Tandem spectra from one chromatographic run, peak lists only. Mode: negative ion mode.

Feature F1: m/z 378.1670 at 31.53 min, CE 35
- 132.0293 4%
- 262.2358 75%
- 263.1713 100%
- 334.2634 25%
- 360.1438 7%

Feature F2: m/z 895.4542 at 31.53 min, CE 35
- 313.1656 13%
- 325.2142 8%
- 343.1980 31%
- 344.2501 6%
- 533.3530 8%
- 550.5372 10%
- 551.4656 20%
- 552.5430 7%
- 680.4792 8%
- 719.3865 17%
- 720.5262 9%
- 748.4196 5%
- 847.4455 16%
- 848.4747 12%
- 865.5420 54%
- 866.5222 35%
- 877.4797 100%
- 878.4887 84%

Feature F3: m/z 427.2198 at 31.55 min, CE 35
- 128.0274 30%
- 243.1607 6%
- 298.2253 32%
- 299.3266 5%
- 365.2647 10%
- 366.3829 3%
- 383.3095 9%
- 384.3510 3%
- 409.2681 100%
- 410.2643 21%

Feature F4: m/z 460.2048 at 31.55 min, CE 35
- 281.1862 4%
- 442.2915 100%
- 443.3309 10%

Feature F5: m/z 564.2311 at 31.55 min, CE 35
- 528.3318 4%
- 546.2868 100%

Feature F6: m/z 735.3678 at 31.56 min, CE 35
- 553.4000 6%
- 716.7744 9%
- 717.4145 100%

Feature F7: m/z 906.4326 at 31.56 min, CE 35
- 713.4912 13%
- 757.4783 7%
- 775.5283 5%
- 801.4233 3%
- 818.4622 13%
- 819.4377 7%
- 832.4964 8%
- 844.4351 5%
- 862.4279 100%
- 876.4206 8%
- 887.3997 3%
- 888.4344 20%

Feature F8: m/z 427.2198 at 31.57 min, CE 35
- 127.9706 31%
- 243.2415 6%
- 280.3402 3%
- 298.2475 33%
- 299.2405 5%
- 365.3256 11%
- 383.3249 9%
- 409.2485 100%
- 410.2083 18%

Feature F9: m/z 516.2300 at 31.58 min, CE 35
- 257.1746 4%
- 287.1617 4%
- 385.2496 17%
- 468.2551 5%
- 471.3528 5%
- 472.3551 7%
- 486.3842 11%
- 497.4210 9%
- 498.3709 100%

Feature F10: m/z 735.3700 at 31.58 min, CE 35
- 553.3542 5%
- 717.3463 100%

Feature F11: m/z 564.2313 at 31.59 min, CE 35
- 528.3160 4%
- 546.2398 100%

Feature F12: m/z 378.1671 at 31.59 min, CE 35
- 262.1860 60%
- 263.1632 100%
- 281.1172 3%
- 334.1950 23%
- 360.2379 7%

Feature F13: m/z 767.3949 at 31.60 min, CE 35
- 422.2850 4%
- 423.4096 17%
- 450.4498 5%
- 489.4717 10%
- 490.3482 6%
- 505.3145 9%
- 533.3557 39%
- 551.4454 25%
- 590.4067 7%
- 602.4024 9%
- 680.5170 42%
- 705.5479 46%
- 719.5208 7%
- 737.5137 15%
- 748.8460 23%
- 749.5053 100%
- 750.4894 4%

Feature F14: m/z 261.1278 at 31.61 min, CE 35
- 147.9889 7%
- 169.1552 16%
- 213.0714 100%
- 217.1299 4%

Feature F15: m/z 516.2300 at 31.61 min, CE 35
- 257.1526 5%
- 287.1097 5%
- 367.2653 4%
- 385.2249 19%
- 468.3634 4%
- 471.4097 5%
- 472.4542 8%
- 486.3292 11%
- 497.5008 12%
- 498.3170 100%

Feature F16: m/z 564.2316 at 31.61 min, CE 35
- 528.3242 4%
- 545.6468 7%
- 546.3188 100%

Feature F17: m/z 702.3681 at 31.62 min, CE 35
- 554.3891 3%
- 572.5151 8%
- 657.4265 4%
- 658.4472 4%
- 666.4852 5%
- 683.4001 36%
- 684.3876 100%

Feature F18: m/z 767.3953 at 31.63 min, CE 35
- 423.3025 24%
- 450.3976 9%
- 489.5042 11%
- 490.4477 6%
- 505.3929 9%
- 533.4168 31%
- 551.4561 27%
- 558.4396 3%
- 590.3789 9%
- 602.3290 5%
- 638.6397 4%
- 680.4998 46%
- 705.5693 45%
- 719.5086 9%
- 736.5737 4%
- 737.4968 10%
- 748.7006 16%
- 749.4979 100%

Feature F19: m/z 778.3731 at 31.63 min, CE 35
- 585.4209 20%
- 628.6788 5%
- 629.4844 12%
- 647.4806 9%
- 673.3347 6%
- 690.3784 12%
- 691.4478 18%
- 704.3900 15%
- 716.4445 6%
- 734.4160 100%
- 748.3323 19%
- 760.3956 18%

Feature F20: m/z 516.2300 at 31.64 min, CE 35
- 257.2131 5%
- 287.1222 5%
- 367.2067 3%
- 385.1875 16%
- 468.3115 4%
- 471.3287 5%
- 472.3647 7%
- 486.3967 9%
- 497.5662 14%
- 498.3078 100%

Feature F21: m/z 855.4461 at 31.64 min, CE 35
- 694.6207 6%
- 695.5411 18%
- 696.6224 13%
- 739.5058 69%
- 740.5229 27%
- 749.6544 3%
- 792.6353 4%
- 793.5146 3%
- 810.4703 16%
- 811.4451 24%
- 819.4496 8%
- 824.4623 6%
- 825.5512 6%
- 836.3848 84%
- 837.4082 100%
- 838.4654 4%

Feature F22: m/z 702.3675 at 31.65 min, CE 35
- 683.4239 18%
- 684.4154 100%

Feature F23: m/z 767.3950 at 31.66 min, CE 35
- 423.3448 20%
- 450.3846 9%
- 489.4412 11%
- 490.4715 4%
- 505.3672 9%
- 533.3373 27%
- 551.4363 25%
- 558.4709 4%
- 590.3969 8%
- 602.3198 8%
- 680.4601 43%
- 705.5433 45%
- 719.3356 7%
- 737.4963 14%
- 749.3439 100%

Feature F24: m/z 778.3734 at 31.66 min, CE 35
- 585.4118 19%
- 628.6478 6%
- 629.4809 13%
- 647.4276 10%
- 660.4632 3%
- 673.5193 6%
- 690.3957 9%
- 691.4585 19%
- 704.4477 17%
- 716.4030 6%
- 734.3818 100%
- 748.5214 17%
- 760.5132 17%

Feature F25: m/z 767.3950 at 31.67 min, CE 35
- 423.3455 22%
- 424.4448 15%
- 450.3400 10%
- 489.3570 15%
- 490.4507 15%
- 533.3151 31%
- 534.3870 23%
- 551.3734 18%
- 552.4178 19%
- 602.4189 9%
- 680.4440 46%
- 681.5454 47%
- 705.5491 38%
- 706.6087 46%
- 737.3574 14%
- 738.5483 14%
- 749.3904 72%
- 750.4235 100%

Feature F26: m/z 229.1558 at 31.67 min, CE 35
- 130.0029 54%
- 185.1014 100%

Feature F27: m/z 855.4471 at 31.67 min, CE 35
- 694.6225 6%
- 695.6066 12%
- 696.6497 7%
- 725.5991 4%
- 739.5222 53%
- 740.5110 25%
- 767.4813 4%
- 792.7184 5%
- 793.5461 8%
- 810.5073 24%
- 811.4706 20%
- 819.5011 7%
- 820.7454 3%
- 824.5926 5%
- 825.4102 7%
- 836.4362 100%
- 837.4351 84%
- 838.4537 5%

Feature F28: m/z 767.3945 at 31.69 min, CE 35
- 423.3896 25%
- 424.3703 13%
- 489.4239 9%
- 490.3875 13%
- 505.4553 9%
- 533.3763 25%
- 534.3331 28%
- 551.4258 17%
- 552.4169 18%
- 602.3659 7%
- 603.4388 10%
- 680.4655 32%
- 681.4911 42%
- 705.4307 27%
- 706.5162 43%
- 738.5259 12%
- 749.3869 59%
- 750.4047 100%

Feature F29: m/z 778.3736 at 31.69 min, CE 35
- 585.3868 21%
- 628.5527 4%
- 629.3743 12%
- 647.4527 9%
- 660.3516 5%
- 673.3749 7%
- 690.4133 11%
- 691.4807 17%
- 704.5349 18%
- 716.4966 6%
- 734.3642 100%
- 748.4111 20%
- 760.4948 21%

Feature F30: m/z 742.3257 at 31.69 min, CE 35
- 466.3693 4%
- 577.3333 4%
- 595.3104 23%
- 613.4035 18%
- 698.5284 8%
- 724.3777 100%

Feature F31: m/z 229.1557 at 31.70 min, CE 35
- 130.0299 48%
- 185.1140 100%

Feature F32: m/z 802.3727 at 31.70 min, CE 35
- 521.2720 7%
- 784.3376 100%

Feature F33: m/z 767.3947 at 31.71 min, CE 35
- 423.3488 31%
- 424.3415 14%
- 489.4969 13%
- 490.4101 11%
- 505.3785 9%
- 533.3996 31%
- 534.4744 24%
- 551.4041 23%
- 552.5282 18%
- 602.3291 11%
- 680.4532 48%
- 681.4407 50%
- 705.4803 36%
- 706.4617 45%
- 737.3946 11%
- 738.4576 10%
- 749.3925 83%
- 750.4048 100%

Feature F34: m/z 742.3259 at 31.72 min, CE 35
- 577.3969 4%
- 595.3948 18%
- 613.3502 16%
- 698.4784 7%
- 706.4028 4%
- 724.3835 100%

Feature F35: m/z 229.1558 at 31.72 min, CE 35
- 130.0004 50%
- 185.1010 100%

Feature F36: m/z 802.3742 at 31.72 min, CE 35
- 521.2422 7%
- 784.3788 100%

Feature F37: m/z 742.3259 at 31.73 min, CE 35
- 578.4067 4%
- 595.3253 8%
- 596.3948 15%
- 613.5847 6%
- 614.5492 17%
- 698.4555 8%
- 699.5121 9%
- 707.5649 5%
- 724.5331 36%
- 725.4334 100%
- 726.4566 3%

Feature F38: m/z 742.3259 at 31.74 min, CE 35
- 466.4088 3%
- 577.3316 4%
- 595.3602 20%
- 613.3511 15%
- 698.5670 6%
- 706.3262 4%
- 724.3337 100%

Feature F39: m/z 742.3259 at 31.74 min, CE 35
- 466.2571 5%
- 468.4007 4%
- 595.5004 10%
- 596.4526 24%
- 597.3442 4%
- 613.3555 15%
- 614.4193 18%
- 698.4794 16%
- 699.5443 12%
- 707.3211 9%
- 724.4404 41%
- 725.4417 100%
- 733.9426 5%

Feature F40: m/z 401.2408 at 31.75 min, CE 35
- 300.2901 9%
- 357.2293 100%
- 383.2724 5%

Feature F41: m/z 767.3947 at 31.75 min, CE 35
- 423.2990 12%
- 424.4449 23%
- 490.4272 15%
- 491.4659 9%
- 533.2440 13%
- 534.3607 30%
- 535.3182 9%
- 552.4809 18%
- 553.4912 9%
- 603.3795 8%
- 681.4802 47%
- 682.4996 22%
- 706.4156 48%
- 707.5677 23%
- 738.4018 17%
- 739.5455 10%
- 750.3935 100%
- 751.3958 55%

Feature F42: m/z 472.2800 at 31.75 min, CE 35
- 225.2376 4%
- 353.2394 7%
- 371.3054 18%
- 428.3102 100%
- 442.3000 5%
- 454.3714 8%

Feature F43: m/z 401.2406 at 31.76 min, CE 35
- 300.2067 9%
- 357.2382 100%
- 383.3078 4%

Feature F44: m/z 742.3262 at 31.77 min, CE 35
- 578.3394 4%
- 595.3322 8%
- 596.3950 24%
- 613.4265 11%
- 614.4782 9%
- 698.5003 11%
- 699.5144 12%
- 707.2543 4%
- 724.5926 46%
- 725.4363 100%

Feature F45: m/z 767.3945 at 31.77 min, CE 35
- 423.3937 14%
- 424.3658 19%
- 451.4611 8%
- 490.4495 14%
- 506.5075 8%
- 533.4131 9%
- 534.3793 35%
- 535.5059 9%
- 552.4366 20%
- 603.3347 13%
- 680.6763 12%
- 681.4801 46%
- 682.4894 19%
- 706.3950 50%
- 707.4418 23%
- 738.4285 13%
- 750.3943 100%
- 751.3771 58%

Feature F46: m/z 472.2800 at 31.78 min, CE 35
- 225.1714 5%
- 343.3256 3%
- 353.2462 8%
- 371.3338 19%
- 428.3116 100%
- 442.2978 8%
- 454.2612 10%

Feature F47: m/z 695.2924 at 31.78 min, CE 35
- 677.3033 100%

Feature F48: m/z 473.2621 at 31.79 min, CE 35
- 185.1174 10%
- 223.1823 12%
- 225.2642 3%
- 229.1173 16%
- 243.1736 5%
- 353.2839 5%
- 357.3195 5%
- 358.2330 3%
- 371.3408 18%
- 372.3066 46%
- 411.2902 46%
- 428.3348 100%
- 429.3507 56%
- 442.2740 3%
- 454.2167 7%
- 455.3249 34%

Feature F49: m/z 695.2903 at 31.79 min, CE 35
- 677.3109 100%

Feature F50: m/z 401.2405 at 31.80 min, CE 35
- 300.2067 8%
- 357.2632 100%
- 383.3205 4%

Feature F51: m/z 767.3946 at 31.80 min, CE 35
- 423.4173 12%
- 424.3835 14%
- 490.5027 8%
- 491.4114 10%
- 533.5281 6%
- 534.4306 18%
- 535.4767 11%
- 552.4200 13%
- 553.5167 17%
- 681.4550 23%
- 682.5078 42%
- 706.5153 19%
- 707.5510 35%
- 721.4459 7%
- 738.4745 7%
- 739.5153 8%
- 750.3716 40%
- 751.3799 100%

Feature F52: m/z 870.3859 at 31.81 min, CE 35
- 468.2332 5%
- 512.3033 5%
- 595.2142 8%
- 596.3593 5%
- 723.5108 8%
- 724.4469 11%
- 741.5201 13%
- 808.5903 4%
- 825.4801 10%
- 826.4421 6%
- 834.3359 8%
- 835.4418 5%
- 840.4460 4%
- 851.5161 26%
- 852.4497 81%
- 853.4365 100%

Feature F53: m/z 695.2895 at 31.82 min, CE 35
- 633.3003 3%
- 677.3486 100%

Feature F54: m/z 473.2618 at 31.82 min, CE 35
- 185.0916 14%
- 223.1021 15%
- 229.1298 20%
- 243.1763 5%
- 344.3370 3%
- 353.2064 5%
- 357.2252 6%
- 358.2930 3%
- 371.3157 19%
- 372.3859 60%
- 411.4179 45%
- 428.3279 100%
- 429.3944 65%
- 442.3260 9%
- 454.5102 14%
- 455.2866 40%

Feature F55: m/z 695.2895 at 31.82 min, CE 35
- 677.3254 100%
- 678.3378 31%

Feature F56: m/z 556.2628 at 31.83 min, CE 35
- 372.1215 4%
- 409.2700 32%
- 427.3596 36%
- 511.3547 5%
- 512.3185 3%
- 520.2665 11%
- 537.4796 13%
- 538.3414 100%

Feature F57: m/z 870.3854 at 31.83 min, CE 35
- 466.2829 3%
- 595.3719 7%
- 723.3502 8%
- 724.5165 9%
- 741.4464 9%
- 834.4327 6%
- 851.4067 17%
- 852.4840 63%
- 853.4397 100%

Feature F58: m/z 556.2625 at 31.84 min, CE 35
- 298.1423 4%
- 409.2728 34%
- 427.2878 40%
- 512.3932 4%
- 520.3028 12%
- 537.6817 11%
- 538.3508 100%

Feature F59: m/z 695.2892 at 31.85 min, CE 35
- 677.3666 100%
- 678.3320 29%

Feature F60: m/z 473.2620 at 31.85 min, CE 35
- 185.0726 18%
- 223.1223 22%
- 229.0318 34%
- 243.2536 9%
- 326.2381 4%
- 344.3468 5%
- 353.2213 5%
- 354.2409 5%
- 371.3678 23%
- 372.3780 83%
- 385.3376 5%
- 411.3680 86%
- 428.3253 100%
- 429.3874 78%
- 442.3149 15%
- 443.4105 4%
- 454.2581 13%
- 455.2706 64%

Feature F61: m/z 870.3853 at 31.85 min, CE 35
- 466.3639 5%
- 468.3477 6%
- 512.3276 15%
- 595.2241 11%
- 596.3710 3%
- 723.3427 9%
- 724.4801 13%
- 741.5403 12%
- 825.4268 9%
- 826.4322 5%
- 834.4125 6%
- 835.3597 4%
- 851.5090 20%
- 852.4672 68%
- 853.3781 100%

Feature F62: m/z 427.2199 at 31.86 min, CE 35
- 128.0039 38%
- 183.0616 3%
- 201.0083 3%
- 243.0475 9%
- 280.1759 7%
- 281.2934 7%
- 298.2795 47%
- 311.2632 4%
- 365.2847 15%
- 383.3930 21%
- 397.4079 4%
- 409.2800 100%

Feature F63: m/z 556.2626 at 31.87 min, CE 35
- 298.2649 3%
- 409.2569 35%
- 427.3821 37%
- 511.3480 3%
- 520.2347 11%
- 538.2469 100%

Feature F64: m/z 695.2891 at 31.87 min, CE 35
- 677.3588 100%
- 678.3502 25%

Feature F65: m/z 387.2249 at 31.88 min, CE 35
- 286.3136 7%
- 343.2632 100%
- 369.3297 3%

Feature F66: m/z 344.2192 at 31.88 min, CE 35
- 227.1554 4%
- 243.1924 6%
- 300.2119 100%
- 326.2301 11%

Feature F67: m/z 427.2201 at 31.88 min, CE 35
- 127.9858 36%
- 201.1813 3%
- 225.2664 3%
- 241.1230 3%
- 243.2620 7%
- 280.2603 5%
- 281.2793 9%
- 298.2903 55%
- 365.3098 13%
- 383.3391 28%
- 397.2785 6%
- 409.3159 100%

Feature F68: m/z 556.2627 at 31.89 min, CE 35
- 372.1634 3%
- 409.3017 40%
- 410.2407 11%
- 427.3595 38%
- 428.4297 18%
- 520.2864 12%
- 521.2787 5%
- 538.3082 100%
- 539.2987 44%

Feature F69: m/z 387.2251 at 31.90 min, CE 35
- 286.2222 8%
- 343.2252 100%
- 369.3208 4%

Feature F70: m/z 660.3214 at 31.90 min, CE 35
- 598.3506 4%
- 625.4343 4%
- 642.3033 100%
- 643.3983 7%

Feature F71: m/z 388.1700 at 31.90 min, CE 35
- 128.0199 4%
- 241.1057 40%
- 286.1790 7%
- 343.2538 100%
- 344.2181 17%
- 352.2015 7%
- 370.2160 10%

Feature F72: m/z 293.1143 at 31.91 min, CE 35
- 119.0246 4%
- 129.0885 9%
- 163.0065 4%
- 164.0296 7%
- 180.0379 17%
- 187.1318 8%
- 249.2297 16%
- 275.1223 100%

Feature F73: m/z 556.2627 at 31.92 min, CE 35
- 409.2720 34%
- 410.3702 7%
- 427.3033 34%
- 428.3509 12%
- 520.3168 11%
- 521.3359 5%
- 538.3443 100%
- 539.4276 26%

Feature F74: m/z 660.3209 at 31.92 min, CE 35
- 537.2206 3%
- 598.4953 4%
- 625.3537 5%
- 642.3139 100%
- 643.3638 7%

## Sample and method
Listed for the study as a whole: food metagenome, blank sample
MS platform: LTQ-FT (Thermo Fisher Scientific)
Sample: organism: food metagenome; food: Natto
Dataset: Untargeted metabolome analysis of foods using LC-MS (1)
